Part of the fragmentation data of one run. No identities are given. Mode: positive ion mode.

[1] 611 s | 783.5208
167.104	10
188.111	10
207.140	9
224.031	9
243.099	10
285.240	16
301.086	23
306.897	10
315.100	10
349.230	10
367.249	10
373.103	30
392.352	10
395.244	10
415.157	13
451.390	14
457.209	15
469.276	24
480.252	11
485.237	12
497.320	13
513.274	14
527.325	9
541.297	19
555.308	14
569.333	22
570.325	10
570.360	10
583.354	10
647.869	9
738.070	9
766.517	10
777.496	10
779.510	12
781.515	13
783.524	100

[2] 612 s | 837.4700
98.945	6
201.033	5
226.952	11
286.219	6
295.167	6
323.194	7
338.161	6
357.141	6
375.212	6
393.192	5
413.268	7
452.408	6
466.533	6
483.345	6
491.264	27
492.264	11
496.220	6
519.296	10
531.387	5
559.286	7
566.893	7
570.331	8
619.393	5
707.435	7
767.470	7
768.479	8
769.487	100
770.487	58
771.488	14
788.494	7
791.470	7
833.534	25
834.543	13
834.624	7
835.516	9
837.480	8

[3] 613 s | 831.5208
226.949	5
243.084	3
301.087	5
313.269	5
315.104	5
369.149	5
373.113	4
409.195	3
443.195	4
449.184	5
497.305	18
498.307	10
523.319	4
569.326	16
595.339	4
619.323	3
623.374	3
624.386	6
641.379	3
656.369	3
664.415	5
675.418	3
705.414	42
706.422	11
707.437	7
708.440	4
745.451	4
747.464	5
767.473	5
768.457	4
769.483	13
787.497	5
813.513	4
814.505	7
829.480	3
831.523	100

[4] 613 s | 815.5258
127.040	6
141.109	6
143.093	6
148.117	5
167.140	7
183.178	6
187.110	6
221.047	5
237.070	5
277.182	6
291.190	6
301.191	5
313.279	5
329.213	5
342.162	6
343.050	5
343.171	5
391.713	8
495.293	8
497.305	27
523.338	6
535.279	6
536.282	10
559.283	8
559.356	5
577.362	6
653.453	5
666.424	6
716.865	7
743.474	7
744.462	6
745.489	11
780.561	10
801.497	7
813.553	5
815.525	100

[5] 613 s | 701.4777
147.082	6
150.061	8
158.965	7
161.052	6
184.906	5
186.060	6
188.113	5
225.122	6
226.950	11
227.953	10
229.082	8
237.143	7
247.093	6
261.190	6
272.891	5
335.115	6
362.184	6
362.928	9
376.184	6
405.249	5
425.242	5
430.910	17
431.917	6
464.342	5
494.567	6
518.472	5
566.477	5
614.478	5
617.408	7
635.380	6
655.467	8
664.437	7
665.407	6
685.341	6
699.627	5
701.479	100

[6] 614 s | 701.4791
137.102	5
164.916	6
172.031	6
194.111	6
215.177	5
226.950	5
234.124	4
243.077	7
277.179	5
284.289	5
294.941	6
330.243	5
362.930	26
379.191	4
409.301	6
430.911	17
435.158	6
489.414	5
495.572	5
498.906	5
555.430	6
557.436	5
564.295	5
566.315	7
571.476	5
632.476	7
634.547	5
634.958	5
642.478	5
655.458	5
668.846	5
683.466	7
698.487	6
698.640	9
699.512	8
701.480	100

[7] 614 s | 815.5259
117.068	9
146.116	9
172.096	11
213.109	11
225.188	14
239.232	16
259.084	9
299.067	10
299.198	11
313.264	12
315.234	11
322.094	9
333.237	9
337.261	9
341.207	18
353.210	11
428.104	10
431.930	9
466.528	10
494.564	12
497.300	40
499.268	10
502.517	12
523.320	12
537.279	11
557.275	10
638.368	9
653.152	9
656.565	10
745.403	9
745.472	10
748.476	11
769.482	14
794.068	10
813.515	26
815.527	100

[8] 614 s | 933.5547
134.101	13
153.087	7
218.921	7
226.208	6
228.230	8
239.235	6
313.272	7
314.287	7
334.201	6
345.894	7
347.202	7
374.117	8
382.277	6
390.268	7
443.916	11
491.261	6
497.323	6
508.580	6
547.258	6
641.167	6
655.326	7
659.360	57
660.367	44
661.363	6
677.303	9
767.468	7
771.504	7
773.520	7
793.481	8
794.490	9
795.498	12
797.529	9
865.553	6
884.363	6
918.742	6
933.547	100

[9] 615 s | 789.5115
67.917	13
175.112	15
185.041	21
213.120	15
215.140	14
243.092	14
302.228	13
307.221	21
308.220	14
313.274	68
427.169	13
430.310	17
430.919	13
453.186	17
469.271	14
470.275	14
489.241	14
491.265	55
492.267	20
497.308	50
497.377	13
534.277	13
535.286	14
543.287	53
544.287	19
561.301	13
583.356	13
611.475	16
629.461	18
656.503	13
657.136	13
720.407	13
744.811	21
786.603	16
787.497	48
789.508	100

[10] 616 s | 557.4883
91.053	10
144.083	10
169.122	8
189.130	8
249.153	10
253.159	7
259.241	8
279.189	21
280.193	8
280.273	8
305.170	10
312.308	7
331.166	7
340.352	8
341.371	7
352.911	9
411.156	7
422.800	8
434.179	8
445.911	7
479.410	10
488.328	8
510.549	7
518.504	8
519.978	8
520.463	8
526.319	7
542.468	8
554.489	9
554.558	14
555.362	8
555.425	14
557.489	100

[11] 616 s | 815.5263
97.028	11
107.087	11
150.103	10
159.123	11
185.047	11
207.174	11
225.192	12
229.163	13
237.159	10
239.205	10
239.238	9
287.240	10
291.275	9
313.276	17
339.181	10
342.155	11
397.291	10
445.777	11
495.574	10
497.307	27
498.316	14
514.880	10
517.278	41
521.306	10
522.596	10
535.272	19
543.291	23
559.286	13
745.476	13
746.474	15
752.501	10
778.514	11
801.492	20
813.506	89
813.662	16
815.523	100

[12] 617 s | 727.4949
169.109	3
169.151	2
251.244	3
285.247	6
293.191	2
313.272	3
328.077	2
333.113	2
335.125	3
336.128	2
350.929	2
378.233	2
407.243	3
420.238	3
443.268	3
447.182	2
453.248	2
476.882	2
485.027	3
505.386	2
513.436	2
530.520	2
536.469	2
549.002	2
581.433	4
622.433	2
660.320	2
667.469	5
676.607	3
685.427	4
686.432	3
687.425	2
711.590	3
723.870	2
725.516	7
727.498	100

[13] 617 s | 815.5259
119.086	5
156.829	4
161.131	7
185.040	6
185.131	7
243.083	9
269.232	4
291.197	5
312.023	5
313.280	5
333.243	16
334.241	5
339.187	6
359.258	5
361.276	5
426.829	5
494.565	5
495.303	12
497.311	18
498.309	7
517.277	100
518.281	20
519.283	5
521.312	6
523.327	5
543.291	58
544.295	24
559.284	5
635.468	12
657.432	6
746.491	5
802.484	4
812.484	5
813.508	11
813.651	8
815.526	57

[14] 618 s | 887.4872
151.068	5
151.146	5
177.024	5
183.103	5
200.167	5
223.052	5
226.972	5
227.149	6
239.236	4
259.077	9
281.057	4
479.397	4
481.556	4
495.311	5
495.576	5
517.277	23
518.281	6
522.593	10
525.526	5
543.287	15
559.215	4
681.420	5
728.456	5
816.517	4
819.501	100
820.507	65
820.580	8
821.504	23
822.502	8
823.517	4
841.483	13
883.544	5
884.500	6
884.590	7
884.724	7
887.481	7

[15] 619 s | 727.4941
99.045	7
109.030	5
143.001	4
145.100	4
164.922	5
213.145	4
219.217	4
226.962	7
259.194	4
261.107	4
284.297	4
311.272	5
313.234	4
352.658	5
361.178	4
362.936	5
387.859	5
424.903	4
475.124	4
481.374	4
513.870	4
563.486	4
568.503	9
569.495	5
578.404	4
581.439	7
595.426	5
597.431	4
597.572	4
649.553	4
660.505	8
687.452	5
691.506	4
723.505	7
724.599	4
727.497	100

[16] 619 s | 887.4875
113.059	5
171.072	5
226.948	8
243.081	6
331.280	5
352.168	6
379.102	5
420.219	5
442.234	5
495.301	5
496.318	5
517.274	24
518.280	9
523.596	8
535.286	5
543.295	7
544.308	9
591.264	6
593.275	6
625.393	5
719.469	11
727.818	5
803.787	5
816.529	6
819.501	100
820.303	7
820.501	45
821.506	22
822.518	6
839.493	5
842.494	6
843.484	6
874.304	5
883.583	8
884.568	6
885.558	9

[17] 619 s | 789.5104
119.086	4
125.130	4
130.057	4
163.110	4
239.230	5
252.885	4
313.280	6
314.283	6
315.196	7
317.196	4
355.226	4
441.257	4
442.239	4
443.168	5
476.336	4
482.274	4
491.265	18
492.252	4
497.307	24
498.319	8
519.296	4
533.268	9
534.270	5
535.276	8
543.294	12
544.296	5
545.302	5
566.886	5
656.391	4
719.470	31
720.478	12
721.474	5
787.497	13
787.584	5
787.668	6
789.515	100

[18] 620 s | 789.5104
99.080	3
131.088	3
202.084	3
219.182	3
239.236	4
243.081	3
258.211	3
307.229	3
313.278	8
314.274	4
315.193	6
362.924	4
367.212	4
411.238	4
415.220	3
441.247	8
441.360	3
442.249	4
475.333	3
491.268	7
497.308	29
498.308	8
499.312	5
519.298	3
520.298	4
533.273	10
534.270	4
543.295	9
559.283	4
719.471	72
720.473	41
721.482	13
741.447	7
742.462	4
787.505	8
789.513	100

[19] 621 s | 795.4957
105.074	6
109.103	7
135.120	7
145.098	6
171.122	6
174.986	7
206.997	7
226.949	7
232.909	6
243.086	8
278.916	6
300.896	6
313.269	6
314.278	7
325.204	6
351.265	6
386.242	7
427.204	7
430.919	8
461.300	6
465.263	8
491.264	25
492.262	12
493.288	8
498.309	6
524.848	7
543.294	21
544.288	10
611.485	6
753.389	7
780.524	7
791.522	17
792.529	25
793.487	100
793.633	6
795.498	39

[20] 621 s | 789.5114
187.149	3
226.955	2
313.275	4
315.194	7
441.244	5
442.251	2
491.263	6
497.310	8
498.304	4
519.287	3
520.297	4
533.269	4
534.276	3
611.464	4
719.471	75
719.563	4
720.474	42
721.475	14
722.471	6
741.454	7
742.459	2
787.505	4
787.584	2
789.513	100

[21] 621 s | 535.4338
109.099	7
121.104	8
123.112	5
128.966	7
131.097	5
135.117	5
153.135	6
161.134	6
166.156	5
243.211	7
257.211	100
258.212	42
259.221	9
261.221	31
262.222	7
279.158	5
282.285	6
318.793	6
335.258	81
336.260	29
443.388	7
453.786	5
467.811	5
479.372	5
486.422	5
495.301	7
500.463	6
516.432	6
517.426	64
517.522	7
518.429	14
519.437	6
532.351	9
533.374	5
533.457	6
535.435	37

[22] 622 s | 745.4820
111.080	8
141.056	11
156.037	8
213.150	9
229.140	8
231.178	7
235.135	10
242.281	7
275.199	8
277.183	7
290.291	10
313.268	13
358.908	7
364.264	7
372.143	7
441.251	8
462.198	7
489.247	8
491.265	13
494.281	7
494.566	8
522.607	7
527.829	7
566.512	8
584.473	8
590.485	7
609.478	7
609.803	7
669.389	10
694.477	8
709.381	11
712.547	8
742.604	7
743.206	8
743.477	15
745.486	100

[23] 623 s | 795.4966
93.072	6
133.048	6
135.120	7
164.914	12
173.049	7
226.953	13
249.180	6
257.198	6
257.253	7
298.151	7
307.225	6
309.229	6
313.275	8
320.861	9
339.177	6
357.199	6
360.219	6
386.873	6
389.359	6
441.337	10
471.315	6
491.266	23
492.266	7
497.313	8
543.284	10
544.293	8
554.366	6
575.469	6
631.456	6
657.308	8
678.480	6
753.414	8
791.516	8
792.535	11
793.490	100
795.499	62

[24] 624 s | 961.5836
96.864	4
138.128	4
226.952	5
244.166	10
419.305	4
431.173	4
450.801	4
466.538	4
470.252	4
490.818	4
494.567	4
497.315	4
508.581	5
509.588	5
519.294	9
520.179	5
570.378	4
589.344	4
621.383	4
676.841	4
681.344	9
682.429	4
683.355	11
724.594	4
756.559	4
791.516	6
795.261	5
824.567	4
881.676	5
881.865	4
892.584	4
936.094	4
958.551	5
959.567	8
959.695	6
961.588	100

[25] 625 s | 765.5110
93.070	17
158.958	17
165.168	18
183.141	17
185.044	21
233.189	24
250.996	19
263.131	17
313.272	57
321.114	19
335.254	44
410.298	16
447.318	18
467.275	32
477.422	21
489.252	25
491.264	37
519.293	61
520.305	25
521.304	19
522.603	20
523.611	19
537.328	20
547.442	19
566.915	17
585.437	18
587.468	35
588.469	22
605.482	36
623.051	18
634.881	28
761.457	18
761.519	24
762.555	22
763.503	31
765.512	100

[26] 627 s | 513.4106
142.937	10
144.934	2
158.965	2
226.950	5
234.159	2
240.259	2
242.923	2
280.810	1
282.320	3
289.793	2
306.898	2
308.884	1
311.932	1
364.796	1
378.671	2
390.368	2
404.753	1
411.238	2
420.786	1
445.282	2
453.786	2
459.450	1
470.361	2
475.471	1
493.462	1
493.566	2
509.575	2
510.338	2
510.587	6
510.833	1
511.005	2
511.321	4
511.376	2
511.597	2
511.805	2
513.413	100

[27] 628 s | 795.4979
97.029	11
109.103	8
116.067	11
147.119	9
232.911	11
239.239	8
242.197	8
246.175	10
247.007	10
263.130	9
337.251	10
361.261	10
369.226	10
390.270	10
424.272	10
491.265	27
492.269	14
497.305	9
517.272	23
518.280	24
518.319	9
519.291	17
523.471	9
543.297	15
544.318	10
545.325	9
548.625	9
663.239	10
711.447	10
763.534	9
791.538	18
792.534	15
792.630	9
793.325	12
793.488	92
795.501	100

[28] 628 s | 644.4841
151.067	7
152.036	9
208.090	9
219.093	7
238.095	7
292.220	8
320.250	7
329.254	8
333.199	7
347.148	8
369.234	8
388.299	8
389.290	7
390.266	9
396.269	8
404.273	7
405.282	8
410.782	7
417.371	8
419.431	7
442.870	8
448.306	11
449.302	8
455.368	8
462.350	7
476.350	9
488.356	7
518.333	7
569.799	8
581.465	7
596.327	8
627.495	9
640.379	7
641.479	9
642.789	9
644.485	100

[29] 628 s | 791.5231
135.080	18
157.096	25
164.920	20
215.177	17
243.087	19
245.158	18
249.220	16
262.253	20
289.221	17
301.223	22
333.235	23
334.290	18
360.335	18
362.922	20
395.236	16
491.266	28
492.264	22
495.352	16
497.310	39
498.307	30
512.351	18
517.279	34
523.612	16
533.282	17
533.344	17
535.318	18
536.305	16
543.292	37
682.439	16
716.430	17
719.460	23
720.473	22
734.561	17
754.437	17
789.512	84
791.526	100

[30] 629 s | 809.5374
185.044	1
239.235	1
301.088	3
305.237	1
315.104	2
371.168	1
373.108	3
377.266	2
385.183	1
387.114	1
443.184	1
465.200	1
497.306	7
498.309	3
535.281	1
569.326	4
570.327	1
583.342	1
625.392	2
626.393	2
639.403	2
640.416	1
672.405	1
680.447	3
681.428	1
721.449	16
722.450	8
723.448	2
745.478	3
746.479	3
791.522	4
792.523	4
793.542	1
806.514	1
807.521	7
809.537	100

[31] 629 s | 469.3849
116.045	3
130.900	3
172.117	3
184.011	2
211.085	3
214.258	2
231.026	2
240.243	4
253.869	2
265.323	3
269.084	3
339.109	3
343.304	2
352.798	2
357.182	3
367.250	2
400.988	3
408.983	4
413.237	2
438.294	2
438.728	2
455.834	2
465.565	2
466.313	3
466.420	3
466.532	52
466.652	3
466.821	3
467.271	2
467.378	4
467.535	56
469.384	100

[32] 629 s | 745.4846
105.068	4
129.053	6
133.100	5
203.049	4
224.048	4
283.242	4
286.245	4
303.236	4
309.238	6
311.218	5
319.259	4
323.185	4
335.260	12
336.267	5
337.271	5
363.279	4
377.234	5
396.343	5
467.261	19
493.271	16
494.273	9
494.556	4
495.288	6
497.319	5
519.288	9
563.465	5
585.449	11
586.453	5
709.374	5
711.482	5
729.488	10
730.492	4
732.520	4
743.474	8
743.545	6
745.484	100

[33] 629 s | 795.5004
145.052	4
149.129	4
173.129	4
205.171	5
225.191	4
252.874	6
263.129	4
289.182	4
291.223	4
309.239	6
313.270	7
330.261	4
335.271	4
353.240	4
373.263	4
374.110	4
375.308	4
382.164	4
456.845	5
471.296	4
477.198	4
491.261	13
492.256	5
493.279	10
494.279	6
534.275	4
543.291	21
544.293	5
544.338	4
625.773	5
753.565	5
760.405	4
791.526	6
792.539	5
793.485	36
795.497	100

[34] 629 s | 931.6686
187.110	6
206.090	6
217.079	7
223.087	6
226.952	5
232.911	6
252.871	5
257.012	6
277.126	5
279.190	6
299.071	7
309.125	6
313.265	5
314.079	5
324.202	6
355.232	6
356.265	5
363.180	6
475.999	5
481.542	5
522.626	5
557.500	5
577.410	7
651.469	6
742.596	9
767.468	5
769.480	16
770.474	5
791.434	7
792.481	5
794.473	5
795.494	21
796.493	13
882.612	7
920.233	6
931.669	100

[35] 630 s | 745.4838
123.090	6
133.102	7
135.114	10
137.131	6
144.095	8
172.122	6
234.226	7
243.206	6
248.250	6
256.193	6
261.216	14
271.214	10
283.203	9
307.223	37
308.239	6
335.257	32
337.275	7
337.302	6
467.260	15
468.259	12
479.286	6
480.571	6
494.274	7
497.307	6
520.297	9
564.533	6
568.465	7
585.445	24
596.341	6
711.462	8
729.501	12
730.508	16
742.558	7
743.469	14
743.560	8
745.483	100

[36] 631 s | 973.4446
158.960	14
280.201	10
347.214	9
362.920	8
377.294	9
442.338	11
466.543	16
467.537	15
491.261	21
502.840	8
519.290	14
520.583	9
522.602	34
523.600	22
532.250	15
559.286	22
560.471	10
633.176	12
681.436	10
720.527	11
746.454	10
769.489	100
770.492	45
771.494	9
773.520	9
774.002	10
791.462	13
792.461	8
838.478	8
861.467	9
927.442	29
928.433	21
929.460	8
971.484	11
971.588	9
971.703	11

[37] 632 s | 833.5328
129.054	4
183.073	5
185.043	5
193.129	4
199.020	4
241.072	5
247.175	4
253.074	5
260.088	5
445.320	4
457.209	5
491.257	12
494.563	5
497.306	11
519.290	22
520.299	5
569.330	5
629.211	4
663.395	7
664.402	7
664.415	7
704.433	4
706.433	4
713.547	6
713.588	9
745.448	14
746.456	7
769.485	100
770.488	36
771.498	8
791.469	7
792.466	5
817.579	5
831.435	5
831.522	9
833.534	33

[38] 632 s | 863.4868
203.056	10
223.118	11
232.902	10
233.024	13
266.125	11
272.182	10
286.172	11
300.074	10
340.155	12
343.272	10
345.159	10
347.259	10
360.267	10
493.274	20
494.274	15
517.318	10
537.299	10
540.279	10
545.315	10
589.333	13
625.327	11
631.584	10
792.528	12
793.500	14
793.554	13
794.563	14
795.387	20
795.497	100
795.714	15
796.507	82
797.514	20
798.501	16
817.486	11
859.532	16
860.545	19
861.576	16

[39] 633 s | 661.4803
95.087	7
107.084	12
121.104	6
123.118	7
129.068	7
133.101	10
147.117	20
149.095	8
151.151	7
159.116	12
173.135	12
176.154	7
185.130	9
197.131	15
209.131	8
213.132	7
215.177	11
228.179	7
232.908	8
241.219	7
251.178	7
252.876	8
253.194	14
262.188	7
267.212	8
270.222	7
285.219	17
353.292	7
359.258	57
360.259	17
361.266	12
439.400	7
569.440	7
658.491	7
659.493	7
661.481	100

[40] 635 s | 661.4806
133.102	9
135.122	9
145.098	9
149.096	6
155.091	6
159.117	8
163.110	9
165.129	9
168.099	6
171.116	11
175.147	9
183.120	7
185.133	10
187.142	10
199.148	13
201.162	11
209.127	7
219.140	7
227.183	7
269.195	6
285.221	25
297.147	7
321.213	6
357.240	7
358.246	7
359.258	98
360.259	25
361.272	9
411.241	6
444.945	7
497.312	8
551.400	7
578.392	6
643.474	6
644.475	8
661.478	100

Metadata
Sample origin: Cyanobacteria
Instrument: maXis
Preparation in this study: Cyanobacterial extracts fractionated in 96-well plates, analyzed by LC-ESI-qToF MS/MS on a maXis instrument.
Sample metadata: method: LC-ESI-qToF MS/MS, maXis
Study: Cyanobacteria
